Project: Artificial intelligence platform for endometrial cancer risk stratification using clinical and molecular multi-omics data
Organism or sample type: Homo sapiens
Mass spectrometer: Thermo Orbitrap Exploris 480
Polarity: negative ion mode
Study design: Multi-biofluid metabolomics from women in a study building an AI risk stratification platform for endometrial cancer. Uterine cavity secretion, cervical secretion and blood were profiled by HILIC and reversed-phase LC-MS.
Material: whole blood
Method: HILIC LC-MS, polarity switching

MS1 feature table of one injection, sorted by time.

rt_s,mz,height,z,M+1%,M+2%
552,227.101,1.1e6,1,11,-
552,124.040,4.7e5,-,-,-
553,326.197,5.0e5,-,-,-
554,88.040,7.3e5,-,-,-
554,117.067,5.9e5,-,-,-
554,102.020,4.5e5,-,-,-
554,116.929,1.4e6,-,-,-
554,75.009,1.3e6,-,-,-
554,74.025,9.2e5,-,-,-
554,161.046,8.3e5,-,-,-
558,167.021,1.7e6,-,-,-
562,117.067,5.1e5,-,-,-
563,159.114,6.7e5,1,10,-
564,75.009,1.1e6,-,-,-
564,80.917,8.1e5,-,-,-
566,167.021,6.5e5,-,-,-
567,73.030,6.2e5,-,-,-
568,75.009,1.2e6,-,-,-
572,75.009,1.2e6,-,-,-
572,74.025,9.5e5,-,-,-
572,116.072,6.2e5,1,7,-
572,80.917,9.7e5,-,-,-
574,96.970,1.9e6,-,-,-
574,73.030,5.9e5,-,-,-
577,882.868,6.3e5,1,26,-
579,73.030,6.4e5,-,-,-
580,119.017,4.8e5,-,-,-
581,103.040,2.3e6,-,-,-
581,75.009,1.3e6,-,-,-
583,73.029,5.7e5,-,-,-
584,166.984,2.6e6,-,-,-
585,116.072,6.9e5,-,-,-
585,141.017,3.6e6,-,-,-
585,73.030,6.1e5,-,-,-
587,96.970,1.7e6,-,-,-
587,195.906,9.7e5,-,-,-
589,141.017,3.4e6,-,-,-
589,236.953,6.3e5,-,-,-
590,80.917,1.2e6,-,-,-
591,75.009,1.4e6,-,-,-
591,78.919,1.2e6,-,-,-
591,73.030,6.4e5,-,-,-
592,194.906,6.2e6,-,-,-
592,272.883,1.1e6,-,-,-
592,119.017,4.6e5,-,-,-
595,285.989,3.1e6,1,10,2
595,154.947,2.2e6,-,-,-
595,232.925,1.4e6,-,-,-
595,242.000,5.1e5,-,-,-
595,244.961,4.5e5,-,-,-
596,172.958,4.9e6,-,-,-
597,173.958,5.6e5,-,-,-
597,196.994,1.8e6,-,-,-
597,117.929,4.4e5,-,-,-
598,73.030,6.2e5,-,-,-
598,178.984,5.1e5,-,-,-
599,119.017,6.3e5,-,-,-
601,141.017,3.3e6,-,-,-
602,94.981,5.2e5,-,-,-
603,75.009,8.8e5,-,-,-
605,80.917,9.5e5,-,-,-
608,103.040,1.1e6,-,-,-
620,78.919,5.2e5,-,-,-
625,103.040,7.4e5,-,-,-
631,125.929,5.3e5,-,-,-
635,103.040,5.4e5,-,-,-
636,94.981,1.3e6,-,-,-
642,76.970,7.5e5,-,-,-
646,125.929,8.9e5,-,-,-
646,78.919,5.3e5,-,-,-
650,286.974,4.8e5,-,-,-
650,347.003,1.0e6,1,12,-
650,78.919,8.9e5,-,-,-
650,286.916,8.1e5,-,-,-
650,262.955,7.7e5,-,-,-
650,326.909,5.1e5,-,-,-
651,117.929,1.0e6,-,-,-
651,300.005,9.6e5,-,-,-
651,366.985,5.6e5,1,15,-
651,383.988,5.3e5,1,14,-
652,342.000,1.3e6,-,-,-
652,115.921,1.2e6,-,-,-
652,246.981,1.2e6,1,7,-
652,220.945,9.3e5,-,-,-
652,242.000,5.1e5,-,-,-
653,114.934,5.4e5,-,-,-
655,125.929,1.0e6,-,-,-
656,76.970,7.5e6,-,-,-
656,285.989,3.1e6,-,-,-
656,114.934,5.7e5,-,-,-
657,78.919,1.0e6,-,-,-
658,204.971,1.6e6,-,-,-
658,115.921,1.3e6,-,-,-
659,270.943,6.7e5,-,-,-
660,125.929,1.2e6,-,-,-
660,73.030,9.4e5,-,-,-
660,162.960,8.7e5,-,-,-
661,204.913,1.1e6,-,-,-
661,228.932,8.7e5,-,-,-
661,244.906,7.7e5,-,-,-
661,461.965,5.1e5,-,-,-
661,100.934,2.5e6,-,-,-
662,101.061,7.8e5,-,-,-
662,121.030,5.1e5,-,-,-
662,220.887,4.9e5,-,-,-
665,80.917,1.4e6,-,-,-
667,188.939,5.4e5,-,-,-
671,75.009,8.2e5,-,-,-
672,73.030,1.1e6,-,-,-
673,121.029,5.3e5,-,-,-
677,100.934,3.1e6,-,-,-
677,115.921,1.7e6,-,-,-
677,125.929,1.4e6,-,-,-
677,118.918,4.7e5,-,-,-
678,80.917,1.3e6,-,-,-
678,118.927,4.8e5,-,-,-
678,73.030,1.1e6,-,-,-
678,121.029,4.9e5,-,-,-
682,115.921,1.6e6,-,-,-
684,125.929,1.3e6,-,-,-
686,115.921,1.9e6,-,-,-
686,125.929,1.4e6,-,-,-
687,80.917,1.4e6,-,-,-
687,78.919,1.2e6,-,-,-
689,101.061,8.9e5,-,-,-
690,76.970,7.7e6,-,-,-
692,125.929,1.5e6,-,-,-
692,112.015,5.3e5,-,-,-
693,78.919,1.2e6,-,-,-
693,75.009,9.0e5,-,-,-
696,73.030,1.3e6,-,-,-
696,75.009,8.1e5,-,-,-
697,87.009,6.1e5,-,-,-
698,100.934,3.3e6,-,-,-
698,80.917,1.4e6,-,-,-
699,125.929,1.6e6,-,-,-
701,75.009,8.9e5,-,-,-
702,87.009,6.5e5,-,-,-
702,121.030,6.3e5,-,-,-
703,100.934,3.0e6,-,-,-
704,98.025,6.2e5,-,-,-
705,115.921,2.1e6,-,-,-
705,73.030,1.4e6,-,-,-
708,101.061,8.8e5,-,-,-
709,80.917,1.4e6,-,-,-
711,125.929,1.8e6,-,-,-
712,121.030,6.2e5,-,-,-
714,118.927,6.4e5,-,-,-
717,121.029,6.3e5,-,-,-
